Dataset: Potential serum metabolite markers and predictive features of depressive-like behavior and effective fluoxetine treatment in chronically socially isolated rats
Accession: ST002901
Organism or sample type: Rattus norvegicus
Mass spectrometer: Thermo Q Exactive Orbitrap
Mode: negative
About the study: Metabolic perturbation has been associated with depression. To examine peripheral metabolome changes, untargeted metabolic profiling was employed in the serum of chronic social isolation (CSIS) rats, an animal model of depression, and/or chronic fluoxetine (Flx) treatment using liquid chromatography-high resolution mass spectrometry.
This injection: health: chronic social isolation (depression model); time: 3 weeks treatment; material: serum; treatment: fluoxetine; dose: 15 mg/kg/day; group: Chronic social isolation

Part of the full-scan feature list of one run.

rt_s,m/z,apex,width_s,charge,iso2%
1333,153.0316,7.9e3,76,-,-
1333,159.0309,7.6e3,23,-,-
1336,146.9245,1.7e5,16,-,-
1336,148.9401,1.6e4,20,-,-
1336,89.9265,9.1e3,16,-,-
1336,326.9248,7.2e3,23,-,-
1339,192.9295,3.3e5,26,1,35
1339,90.9341,8.9e4,26,-,-
1339,148.9198,6.8e4,26,-,-
1339,190.9505,3.1e4,30,-,-
1339,92.9298,2.5e4,20,-,-
1339,102.9346,2.1e4,26,-,-
1339,196.9225,1.7e4,33,-,-
1339,260.9161,1.3e4,20,-,-
1339,236.9554,1.3e4,20,-,-
1339,302.9630,1.2e4,20,-,-
1339,206.9450,1.1e4,23,-,-
1339,234.9761,1.0e4,23,-,-
1339,258.9370,1.0e4,33,-,-
1339,262.9114,8.7e3,20,-,-
1339,154.9972,7.5e3,36,-,-
1343,126.9372,3.7e5,23,-,-
1343,116.9085,2.4e5,69,-,-
1343,118.9054,2.3e5,16,-,-
1343,125.0369,8.3e3,26,-,-
1343,160.9401,7.5e3,26,-,-
1346,89.0041,2.7e4,10,-,-
1346,89.0077,2.1e4,112,-,-
1346,73.0296,2.0e4,270,-,-
1346,207.9402,7.1e3,16,-,-
1349,89.0477,8.1e4,36,-,-
1349,89.0139,4.5e4,30,-,-
1349,89.0019,4.0e4,16,-,-
1349,77.0157,1.2e4,49,-,-
1349,186.9236,9.4e3,119,-,-
1349,178.8161,9.1e3,99,-,-
1353,129.0571,4.4e5,53,-,-
1353,136.0527,8.5e3,128,-,-
1353,286.9693,6.7e3,26,-,-
1356,118.9054,2.2e5,46,-,-
1356,202.0421,9.9e3,20,-,-
1363,193.9273,1.5e4,23,-,-
1363,149.9378,1.1e4,16,-,-
1363,68.9957,9.2e3,231,-,-
1363,163.8738,8.8e3,109,-,-
1366,61.9883,4.8e5,30,-,-
1366,89.0339,4.4e4,46,-,-
1369,178.9212,3.8e5,56,1,-
1369,75.0090,3.1e5,46,-,-
1369,159.8796,9.3e4,69,-,-
1369,89.0480,6.5e4,23,-,-
1369,89.0152,4.4e4,43,-,-
1369,193.8777,1.7e4,53,-,-
1369,190.9196,1.6e4,26,-,-
1369,123.9032,1.3e4,46,-,-
1369,210.8678,1.2e4,82,-,-
1369,181.9313,9.1e3,49,-,-
1369,212.8818,9.0e3,40,-,-
1369,146.0259,7.0e3,30,-,-
1372,126.8822,1.8e5,43,-,-
1372,128.8793,1.2e5,40,-,-
1372,115.0414,1.1e5,211,-,-
1372,241.9163,7.3e4,36,-,-
1372,90.0196,3.4e4,781,-,-
1372,176.9259,2.6e4,40,-,-
1372,122.8955,2.6e4,36,-,-
1372,240.9111,2.5e4,33,-,-
1372,205.9399,2.4e4,23,-,-
1372,268.9521,1.8e4,49,-,-
1372,216.8773,1.7e4,33,-,-
1372,218.8915,1.2e4,69,-,-
1372,121.9145,9.3e3,102,-,-
1372,103.9532,9.0e3,112,-,-
1372,149.8883,7.8e3,36,-,-
1372,188.8622,7.1e3,53,-,-
1376,129.9608,2.2e4,33,-,-
1376,402.8667,1.9e4,36,-,-
1376,376.8123,8.4e3,40,-,-
1376,179.9213,7.2e3,53,-,-
1376,326.8479,7.2e3,33,-,-
1376,241.8989,6.9e3,26,-,-
1379,61.9882,5.2e5,30,-,-
1379,101.0254,2.1e5,26,-,-
1379,144.9605,1.5e5,56,1,-
1379,197.8904,9.8e4,36,-,-
1379,334.8793,6.0e4,30,1,16
1379,232.9756,4.1e4,69,-,-
1379,386.8411,2.9e4,26,-,-
1379,243.9131,2.3e4,40,-,-
1379,324.8504,1.8e4,30,-,-
1379,143.9106,1.5e4,26,-,-
1379,470.8539,1.4e4,20,-,-
1379,480.8093,1.4e4,20,-,-
1379,278.9808,1.3e4,53,-,-
1379,168.8764,1.2e4,40,-,-
1379,176.8440,9.1e3,99,-,-
1379,124.8924,9.1e3,30,-,-
1379,226.0654,8.7e3,191,-,-
1379,195.8950,8.5e3,23,-,-
1379,190.8592,8.1e3,66,-,-
1379,330.8071,7.9e3,13,-,-
1379,328.8272,7.2e3,16,-,-
1379,127.0037,7.1e3,119,-,-
1382,102.9499,3.7e5,36,1,-
1382,188.9339,2.2e5,36,-,-
1382,170.8718,1.4e5,46,-,-
1382,172.8686,8.6e4,40,-,-
1382,204.9446,8.4e4,33,-,-
1382,123.9476,7.1e4,36,-,-
1382,258.9156,6.8e4,30,-,-
1382,89.0467,6.2e4,16,-,-
1382,92.9755,5.5e4,702,-,-
1382,214.8806,5.0e4,33,-,-
1382,207.9191,4.4e4,33,-,-
1382,191.9294,4.4e4,33,-,-
1382,234.9549,3.9e4,43,-,-
1382,224.9092,3.1e4,23,-,-
1382,136.9109,3.0e4,36,-,-
1382,190.9384,2.6e4,20,-,-
1382,191.8559,2.6e4,72,-,-
1382,153.9010,2.5e4,26,-,-
1382,334.8635,2.2e4,23,-,-
1382,332.8998,1.9e4,30,-,-
1382,130.8763,1.7e4,40,-,-
1382,174.8657,1.6e4,40,-,-
1382,320.8861,1.6e4,33,-,-
1382,482.7887,1.5e4,26,-,-
1382,268.9348,1.5e4,20,-,-
1382,224.9263,1.5e4,43,-,-
1382,430.8674,1.4e4,26,-,-
1382,105.9371,1.2e4,36,-,-
1382,346.9681,1.2e4,89,-,-
1382,201.9273,1.1e4,36,-,-
1382,106.9449,1.1e4,33,-,-
1382,251.9449,1.1e4,30,-,-
1382,472.8331,1.1e4,46,-,-
1382,287.9812,8.1e3,23,-,-
1382,155.8981,7.1e3,26,-,-
1386,75.0090,3.3e5,49,-,-
1386,235.9263,2.9e5,13,-,-
1386,231.9319,2.9e5,13,-,-
1386,188.9499,2.6e5,43,-,-
1386,336.8587,2.0e5,26,1,26
1386,136.8643,2.0e5,495,-,-
1386,194.9249,9.0e4,13,-,-
1386,144.9444,8.3e4,33,-,-
1386,180.9005,8.2e4,33,-,-
1386,207.9316,5.9e4,13,-,-
1386,98.9077,4.5e4,13,-,-
1386,187.9426,3.9e4,13,1,-
1386,148.9197,3.9e4,13,-,-
1386,138.8614,3.6e4,109,-,-
1386,160.9553,3.6e4,36,-,-
1386,199.8875,3.6e4,36,-,-
1386,141.9136,3.6e4,33,-,-
1386,147.9402,3.3e4,33,-,-
1386,182.8973,3.0e4,36,-,-
1386,232.9315,3.0e4,17,-,-
1386,103.9212,2.9e4,33,-,-
1386,100.9545,2.7e4,26,-,-
1386,125.8744,2.3e4,40,-,-
1386,350.8741,2.0e4,17,-,-
1386,206.9731,1.9e4,165,-,-
1386,127.8715,1.9e4,17,-,-
1386,308.8635,1.9e4,26,-,-
1386,326.8298,1.9e4,23,-,-
1386,186.9546,1.8e4,40,-,-
1386,340.8354,1.7e4,30,-,-
1386,335.8620,1.6e4,23,-,-
1386,87.9261,1.3e4,20,-,-
1386,404.8459,1.2e4,36,-,-
1386,116.9658,1.2e4,40,-,-
1386,138.9080,1.1e4,40,-,-
1386,400.8873,1.0e4,40,-,-
1386,281.8244,9.8e3,20,-,-
1386,163.9299,9.8e3,43,-,-
1386,252.8089,9.2e3,36,-,-
1386,239.9009,8.8e3,40,-,-
1389,256.9368,2.3e4,56,-,-
1389,185.8665,1.7e4,59,-,-
1389,142.9651,1.2e4,53,-,-
1389,95.0257,1.2e4,221,-,-
1389,128.0543,1.1e4,253,-,-
1389,237.9036,9.3e3,99,-,-
1389,254.8057,8.7e3,53,-,-
1389,186.8984,8.5e3,30,-,-
1389,322.8710,8.4e3,33,-,-
1389,94.0054,8.3e3,36,-,-
1389,199.0271,7.6e3,135,-,-
1389,165.9069,6.9e3,105,-,-
1392,189.8588,1.7e5,66,-,-
1392,214.8977,1.2e5,59,-,-
1392,180.9183,1.1e5,56,-,-
1392,216.8945,6.8e4,63,-,-
1392,120.9025,6.7e4,53,-,-
1392,161.8767,5.5e4,66,-,-
1392,143.8662,2.9e4,63,-,-
1392,94.9728,2.3e4,439,-,-
1392,326.9032,1.5e4,56,-,-
1392,302.9419,1.3e4,99,-,-
1392,124.8869,1.2e4,59,-,-
1392,187.8430,9.4e3,43,-,-
1392,212.9023,9.4e3,99,-,-
1392,161.0272,7.3e3,43,-,-
1396,118.9054,2.3e5,66,-,-
1396,89.0348,4.0e4,36,-,-
1396,88.0413,8.1e3,66,-,-
1396,130.9588,7.3e3,73,-,-
1399,89.0471,7.1e4,30,-,-
1399,173.1190,8.8e3,181,-,-
1399,86.0253,7.0e3,86,-,-
1399,148.0449,6.7e3,53,-,-
1402,89.0157,4.7e4,53,-,-
1402,89.0014,3.6e4,16,-,-
1402,324.9238,1.7e4,171,-,-
1402,77.0156,1.2e4,26,-,-
1405,89.0345,5.9e4,49,-,-
1405,300.9625,1.6e4,76,-,-
1405,180.9246,7.8e3,66,-,-
1409,101.0254,2.0e5,46,-,-
1409,86.0002,1.3e5,142,-,-
1409,120.9025,7.8e4,49,-,-
1409,158.8477,4.7e4,36,-,-
1409,145.0518,4.2e4,122,-,-
1409,129.0206,2.4e4,56,-,-
1409,135.0771,2.1e4,685,-,-
1409,263.0082,9.8e3,26,-,-
1409,78.9191,9.4e3,275,-,-
1409,251.0772,8.6e3,96,-,-
1412,129.0570,4.2e5,36,-,-
1412,128.9343,2.7e5,164,-,-
1412,91.0292,2.6e5,23,-,-
1412,122.0261,1.2e5,304,-,-
1412,130.9312,5.1e4,584,-,-
1412,159.8705,2.3e4,185,-,-
1412,188.0572,1.5e4,171,-,-
1412,304.0252,8.8e3,118,-,-
1412,80.9172,7.5e3,46,-,-
1412,141.0570,7.2e3,267,-,-
1412,159.9802,7.2e3,112,-,-
1412,175.0061,6.8e3,66,-,-
1415,89.0018,6.5e4,20,-,-
1415,149.0254,1.4e4,198,-,-
1415,185.0827,9.6e3,234,-,-
1415,164.0363,7.5e3,125,-,-
1419,89.0294,9.0e4,20,-,-
1419,77.0156,1.2e4,23,-,-
1422,89.0475,5.5e4,36,-,-
1422,368.9500,1.3e4,211,-,-
1422,87.0204,7.7e3,23,-,-
1422,159.0866,6.9e3,23,-,-
1425,75.0090,3.0e5,16,-,-
1425,73.9707,7.8e4,319,-,-
1425,112.9908,1.9e4,63,-,-
1428,116.9085,2.4e5,13,-,-
1428,89.0033,6.6e4,13,-,-
1432,112.9911,1.2e4,16,-,-
1432,286.9696,9.0e3,89,-,-
1435,178.8161,7.1e3,79,-,-
1438,148.9922,1.1e4,53,-,-
1442,126.9372,4.0e5,43,-,-
1442,132.8693,3.6e5,33,-,-
1442,89.0027,7.4e4,56,-,-
1442,215.0106,7.3e3,40,-,-
1442,170.9453,6.8e3,73,-,-
1445,129.0571,4.0e5,40,-,-
1445,116.9085,2.2e5,17,-,-
1445,77.0155,1.2e4,33,-,-
1448,132.8691,4.2e5,20,-,-
1448,137.0256,8.2e4,165,-,-
1448,156.9306,2.4e4,33,-,-
1448,262.7994,8.4e3,33,-,-
1448,205.0360,6.8e3,59,-,-
1452,168.8372,5.0e5,43,-,-
1452,174.8296,1.4e5,46,-,-
1452,186.9153,8.3e4,30,-,-
1452,120.9025,7.3e4,13,-,-
1452,222.8917,7.3e4,30,-,-
1452,197.8528,6.7e4,40,-,-
1452,198.9233,5.5e4,30,-,-
1452,193.8401,4.8e4,33,-,-
1452,180.8629,4.7e4,30,-,-
1452,176.8270,4.6e4,40,-,-
1452,195.8558,4.5e4,36,-,-
1452,154.9340,4.2e4,30,-,-
1452,178.8659,4.0e4,30,-,-
1452,191.8433,3.8e4,36,-,-
1452,134.8764,3.4e4,30,-,-
1452,190.9112,2.6e4,30,-,-
1452,195.8376,2.0e4,30,-,-
1452,138.8702,1.8e4,23,-,-
1452,182.8605,1.7e4,33,-,-
1452,158.9296,1.4e4,30,-,-
1452,175.8291,1.3e4,43,-,-
1452,121.0722,1.2e4,109,-,-
1452,201.8487,1.2e4,30,-,-
1452,152.9546,9.9e3,27,-,-
1452,171.9479,8.4e3,69,-,-
1452,130.9848,7.8e3,37,-,-
1452,191.1086,7.8e3,83,-,-
1452,176.8304,7.1e3,43,-,-
1452,264.7967,6.9e3,13,-,-
1455,101.0254,1.8e5,53,-,-
1455,224.8887,7.7e4,33,1,53
1455,89.0470,7.5e4,59,-,-
1455,188.9124,6.5e4,30,-,-
1455,136.8733,4.8e4,40,-,-
1455,200.9202,3.1e4,33,-,-
1455,129.0207,2.2e4,56,-,-
1455,202.9191,1.8e4,33,-,-
1455,110.9443,1.4e4,37,-,-
1455,192.9078,1.3e4,27,-,-
1455,140.8693,8.9e3,33,-,-
1455,197.8357,8.5e3,33,-,-
1455,245.8977,8.3e3,27,-,-
1455,129.0400,8.2e3,215,-,-
1458,118.9054,2.1e5,20,-,-
1458,199.8503,2.2e4,40,-,-
1458,112.9910,1.2e4,116,-,-
1458,159.0308,7.7e3,56,-,-
1462,86.0002,1.3e5,17,-,-
1462,89.0431,1.5e4,23,-,-
1462,228.8841,1.3e4,37,-,-
1462,178.8240,9.0e3,27,-,-
1468,238.9500,8.9e3,135,-,-
1472,120.9025,7.6e4,36,-,-
1472,89.0339,4.2e4,40,-,-
1472,89.0491,1.3e4,26,-,-
1475,221.1550,8.6e3,105,-,-
1475,116.0447,8.3e3,43,-,-
1478,77.0155,1.0e4,36,-,-
1478,89.0085,7.8e3,26,-,-
1478,94.9816,7.0e3,43,-,-
1481,152.0363,8.6e3,172,-,-
1481,202.0422,7.5e3,235,-,-
1481,174.8658,6.9e3,125,-,-
1485,132.8691,3.9e5,20,-,-
1485,75.0090,3.2e5,33,-,-
1485,116.9085,2.5e5,63,-,-
1485,86.0002,1.6e5,20,-,-
1485,157.8731,9.1e4,208,-,-
1485,160.8979,3.8e4,300,-,-
1485,186.0463,1.8e4,99,-,-
1485,121.0421,1.1e4,198,-,-
1485,129.9375,8.6e3,86,-,-
1485,146.0259,7.9e3,149,-,-
1488,129.0207,2.2e4,82,-,-
1491,126.9372,4.2e5,59,-,-
1491,118.9054,2.3e5,36,-,-
1491,123.0294,7.4e3,185,-,-
1491,185.0827,7.0e3,73,-,-
1491,187.1347,6.7e3,53,-,-
1494,129.0570,4.1e5,20,-,-
1494,189.9324,1.0e5,49,-,-
1494,221.0127,1.8e4,152,-,-
1494,233.9580,1.1e4,36,-,-
1494,187.9531,9.2e3,43,-,-
1498,61.9883,5.1e5,73,-,-
1498,75.0089,3.2e5,16,-,-
1498,311.1687,7.3e3,89,-,-
1501,126.9372,4.0e5,20,-,-
1501,132.8691,3.8e5,69,-,-
1501,86.0002,1.8e5,26,-,-
1501,155.8753,1.7e5,248,-,-
1501,131.0726,1.4e5,387,-,-
1501,183.8490,7.4e4,95,-,-
1501,120.9025,6.7e4,39,-,-
1501,145.9428,3.8e4,49,-,-
1501,185.8461,3.7e4,155,-,-
1501,236.1058,8.2e3,23,-,-
1501,118.0605,6.9e3,92,-,-
1501,199.0271,6.8e3,72,-,-
1504,89.0308,3.6e4,20,-,-
1504,94.0395,8.8e3,39,-,-
1508,129.0571,3.7e5,36,-,-
1508,187.8432,1.0e4,46,-,-
1508,112.0417,8.5e3,33,-,-
1511,75.0090,3.0e5,13,-,-
1511,77.0156,1.1e4,20,-,-
1511,177.9242,7.5e3,59,-,-
1514,91.0293,2.1e5,43,-,-
1514,118.9054,1.7e5,46,-,-
1514,89.0473,6.6e4,20,-,-
1514,187.0427,5.9e4,225,-,-
1514,164.0363,8.2e3,119,-,-
1514,143.9635,7.8e3,66,-,-
1517,116.9085,1.9e5,56,-,-
1517,89.0338,4.7e4,26,-,-
1517,172.0988,8.5e3,59,-,-
1521,75.0090,2.8e5,13,-,-
1524,89.0223,2.7e5,30,-,-
1524,89.0159,4.1e4,39,-,-
1527,77.0156,9.3e3,20,-,-
1531,89.0280,2.1e5,46,-,-
1534,75.0090,2.7e5,26,-,-
1534,94.0054,1.1e4,105,-,-
1534,111.0102,8.1e3,279,-,-
1534,125.0369,7.0e3,69,-,-
1537,89.0224,2.6e5,40,-,-
1537,101.0254,1.4e5,76,-,-
